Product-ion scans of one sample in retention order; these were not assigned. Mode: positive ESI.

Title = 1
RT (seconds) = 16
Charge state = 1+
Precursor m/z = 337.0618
62.982, int 29
132.004, int 154
138.053, int 62
146.019, int 51
175.046, int 72
178.009, int 47
203.077, int 123
204.025, int 246
217.056, int 62
221.087, int 49
233.051, int 50
247.067, int 60
279.056, int 145
337.062, int 1000
$$$$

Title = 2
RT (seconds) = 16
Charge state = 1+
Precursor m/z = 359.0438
62.982, int 84
132.004, int 87
134.019, int 47
138.053, int 46
199.991, int 180
204.025, int 134
255.033, int 76
257.048, int 71
269.048, int 512
270.052, int 52
287.059, int 154
301.038, int 120
315.054, int 47
359.044, int 1000
$$$$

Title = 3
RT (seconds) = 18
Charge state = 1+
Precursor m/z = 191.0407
62.982, int 56
73.029, int 6
80.948, int 13
110.013, int 9
119.018, int 18
128.019, int 17
128.023, int 24
134.019, int 13
135.003, int 73
137.029, int 14
147.053, int 10
173.030, int 195
174.033, int 11
191.041, int 1000
$$$$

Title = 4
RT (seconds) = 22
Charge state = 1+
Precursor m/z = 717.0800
62.982, int 145
80.948, int 278
135.003, int 1000
149.019, int 178
176.066, int 248
199.991, int 369
203.053, int 517
203.077, int 188
269.048, int 332
315.080, int 881
337.062, int 263
359.044, int 610
381.028, int 378
403.008, int 272
$$$$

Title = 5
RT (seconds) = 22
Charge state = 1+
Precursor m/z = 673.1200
80.948, int 38
135.003, int 146
199.991, int 77
203.053, int 81
203.078, int 42
204.025, int 76
247.067, int 40
279.056, int 48
315.080, int 1000
316.083, int 108
337.062, int 858
338.065, int 97
381.027, int 262
403.008, int 50
$$$$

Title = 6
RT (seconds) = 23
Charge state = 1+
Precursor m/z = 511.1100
56.965, int 40
135.003, int 62
199.076, int 54
225.055, int 183
243.065, int 204
261.076, int 48
269.044, int 118
287.055, int 414
288.059, int 46
305.066, int 142
331.045, int 1000
332.049, int 125
349.056, int 47
381.027, int 107
$$$$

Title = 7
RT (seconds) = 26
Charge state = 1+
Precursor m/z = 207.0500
56.965, int 213
84.960, int 1000
100.991, int 153
102.970, int 348
119.002, int 90
120.981, int 229
143.997, int 164
161.012, int 118
161.049, int 150
175.032, int 379
179.023, int 247
179.059, int 129
189.044, int 409
195.022, int 136
$$$$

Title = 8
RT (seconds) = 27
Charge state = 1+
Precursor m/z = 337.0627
132.004, int 181
138.053, int 70
174.992, int 112
175.046, int 94
193.003, int 77
203.077, int 143
204.025, int 295
217.002, int 203
217.056, int 68
221.087, int 64
247.066, int 73
265.065, int 144
279.056, int 165
337.064, int 1000
$$$$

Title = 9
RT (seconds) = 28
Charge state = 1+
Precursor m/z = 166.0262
56.965, int 26
84.960, int 1000
102.970, int 173
103.054, int 16
120.081, int 493
120.981, int 47
121.084, int 45
125.987, int 38
131.050, int 16
139.039, int 49
143.997, int 54
152.029, int 11
$$$$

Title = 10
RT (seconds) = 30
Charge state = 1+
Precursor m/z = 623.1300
56.965, int 36
164.023, int 27
199.076, int 33
225.055, int 164
243.065, int 168
244.069, int 19
261.076, int 49
269.044, int 108
287.055, int 431
288.059, int 42
305.066, int 154
331.045, int 1000
332.049, int 99
349.056, int 44
$$$$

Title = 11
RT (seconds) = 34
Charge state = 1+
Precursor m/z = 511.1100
112.100, int 62
120.081, int 83
166.086, int 75
225.055, int 164
243.066, int 202
269.044, int 118
287.055, int 392
288.059, int 51
302.019, int 89
305.066, int 132
331.045, int 1000
332.048, int 134
346.009, int 70
349.056, int 65
$$$$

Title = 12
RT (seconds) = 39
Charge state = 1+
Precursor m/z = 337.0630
132.004, int 149
138.053, int 83
146.019, int 56
175.046, int 79
178.009, int 49
203.077, int 145
204.025, int 265
217.056, int 54
221.088, int 57
233.051, int 50
247.067, int 58
265.065, int 56
279.057, int 147
337.063, int 1000
$$$$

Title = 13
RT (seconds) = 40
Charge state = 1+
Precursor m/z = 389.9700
132.004, int 645
146.019, int 312
149.024, int 1000
210.050, int 126
243.066, int 259
253.025, int 127
273.962, int 354
279.004, int 283
287.055, int 305
291.973, int 743
301.993, int 359
331.045, int 631
345.983, int 328
389.973, int 127
$$$$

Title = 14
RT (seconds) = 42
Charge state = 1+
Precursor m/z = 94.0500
58.998, int 19
62.024, int 27
67.055, int 22
71.029, int 1000
72.028, int 133
77.009, int 13
80.035, int 218
81.033, int 37
82.014, int 20
$$$$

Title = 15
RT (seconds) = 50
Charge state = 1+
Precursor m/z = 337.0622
132.004, int 168
138.053, int 70
146.019, int 66
164.030, int 37
175.046, int 105
178.009, int 56
203.077, int 134
204.025, int 239
217.056, int 71
221.087, int 52
233.051, int 53
247.067, int 50
279.057, int 145
337.062, int 1000
$$$$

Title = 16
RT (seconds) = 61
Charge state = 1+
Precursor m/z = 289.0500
56.965, int 91
84.960, int 59
90.977, int 152
174.023, int 60
192.034, int 125
207.021, int 32
215.050, int 86
217.065, int 68
243.044, int 63
249.062, int 56
261.055, int 1000
262.059, int 112
279.065, int 313
280.069, int 41
$$$$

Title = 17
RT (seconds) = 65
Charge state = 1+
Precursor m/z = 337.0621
80.948, int 19
132.004, int 137
138.053, int 51
146.019, int 67
175.046, int 81
178.009, int 50
203.077, int 89
204.025, int 231
217.056, int 50
221.087, int 27
233.050, int 46
247.067, int 52
279.057, int 150
337.062, int 1000
$$$$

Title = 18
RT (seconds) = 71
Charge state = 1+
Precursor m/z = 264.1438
84.960, int 90
98.975, int 631
116.986, int 294
122.072, int 1000
127.073, int 92
134.997, int 99
135.003, int 513
139.073, int 246
144.048, int 294
144.981, int 354
158.997, int 739
162.991, int 509
177.007, int 526
205.003, int 85
$$$$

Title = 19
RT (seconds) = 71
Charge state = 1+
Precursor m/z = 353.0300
96.957, int 107
104.993, int 87
109.053, int 81
125.097, int 109
132.988, int 178
143.071, int 176
143.107, int 161
151.039, int 91
161.081, int 156
179.034, int 158
308.899, int 83
309.038, int 132
311.036, int 162
353.027, int 1000
$$$$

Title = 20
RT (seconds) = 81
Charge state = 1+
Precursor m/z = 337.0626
68.879, int 29
80.948, int 54
132.004, int 172
138.053, int 44
170.931, int 29
175.046, int 70
203.077, int 108
204.025, int 249
217.056, int 59
221.088, int 39
279.057, int 167
311.035, int 42
317.057, int 38
337.062, int 1000
$$$$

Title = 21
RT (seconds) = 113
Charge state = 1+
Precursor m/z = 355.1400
56.062, int 24
57.984, int 22
66.049, int 21
90.977, int 107
190.123, int 118
207.104, int 26
227.079, int 169
234.149, int 46
355.137, int 1000
$$$$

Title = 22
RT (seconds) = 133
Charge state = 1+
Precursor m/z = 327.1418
59.050, int 7
80.948, int 7
89.060, int 7
103.076, int 5
283.082, int 7
327.142, int 1000
$$$$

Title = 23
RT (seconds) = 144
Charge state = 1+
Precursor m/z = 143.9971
56.965, int 118
70.013, int 121
79.018, int 834
81.015, int 78
81.070, int 40
84.960, int 1000
88.023, int 524
90.020, int 57
98.060, int 36
99.044, int 42
102.970, int 221
120.024, int 29
120.981, int 101
122.020, int 114
$$$$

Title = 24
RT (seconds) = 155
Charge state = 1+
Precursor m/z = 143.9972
56.965, int 114
69.070, int 30
70.013, int 130
79.018, int 1000
81.014, int 71
84.960, int 703
88.023, int 609
90.020, int 52
97.029, int 24
98.060, int 24
99.044, int 23
102.970, int 155
120.981, int 60
122.020, int 90
$$$$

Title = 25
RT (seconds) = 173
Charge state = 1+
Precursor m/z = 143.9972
55.055, int 27
56.965, int 116
70.013, int 145
79.018, int 1000
81.014, int 85
84.960, int 465
88.023, int 608
90.020, int 52
97.029, int 38
99.044, int 29
100.112, int 21
102.970, int 86
120.981, int 42
122.020, int 63
$$$$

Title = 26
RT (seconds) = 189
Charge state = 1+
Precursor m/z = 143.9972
56.965, int 163
70.013, int 147
79.018, int 1000
81.015, int 81
84.960, int 705
85.040, int 34
88.023, int 699
90.020, int 53
97.029, int 28
98.060, int 41
98.096, int 26
102.970, int 155
120.981, int 66
122.020, int 99
$$$$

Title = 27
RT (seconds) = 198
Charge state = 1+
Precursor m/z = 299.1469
67.055, int 41
69.034, int 38
80.948, int 35
85.028, int 123
95.086, int 51
99.044, int 64
107.086, int 47
109.101, int 48
111.044, int 36
121.102, int 40
137.097, int 37
191.022, int 39
268.168, int 40
299.147, int 1000
$$$$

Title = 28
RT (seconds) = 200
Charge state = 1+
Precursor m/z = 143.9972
56.965, int 132
70.013, int 151
79.018, int 1000
81.014, int 66
84.960, int 337
88.023, int 621
90.020, int 57
97.029, int 34
98.060, int 34
98.097, int 25
99.044, int 36
102.970, int 70
120.981, int 32
122.020, int 61
$$$$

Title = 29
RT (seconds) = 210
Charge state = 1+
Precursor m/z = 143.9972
56.965, int 113
70.013, int 143
79.018, int 1000
80.016, int 20
81.015, int 72
84.960, int 142
88.023, int 623
90.020, int 35
97.029, int 37
98.060, int 47
98.097, int 27
99.044, int 45
102.970, int 24
122.020, int 30
$$$$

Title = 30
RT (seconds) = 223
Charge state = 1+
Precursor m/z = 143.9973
56.965, int 127
70.013, int 151
79.018, int 1000
80.016, int 21
81.015, int 91
84.960, int 93
88.023, int 632
90.020, int 54
91.028, int 21
97.029, int 25
98.060, int 37
98.097, int 27
99.044, int 41
122.020, int 19
$$$$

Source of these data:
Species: Mus musculus
MS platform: Q Exactive
Sample: time: 10 weeks; material: blood plasma
Project: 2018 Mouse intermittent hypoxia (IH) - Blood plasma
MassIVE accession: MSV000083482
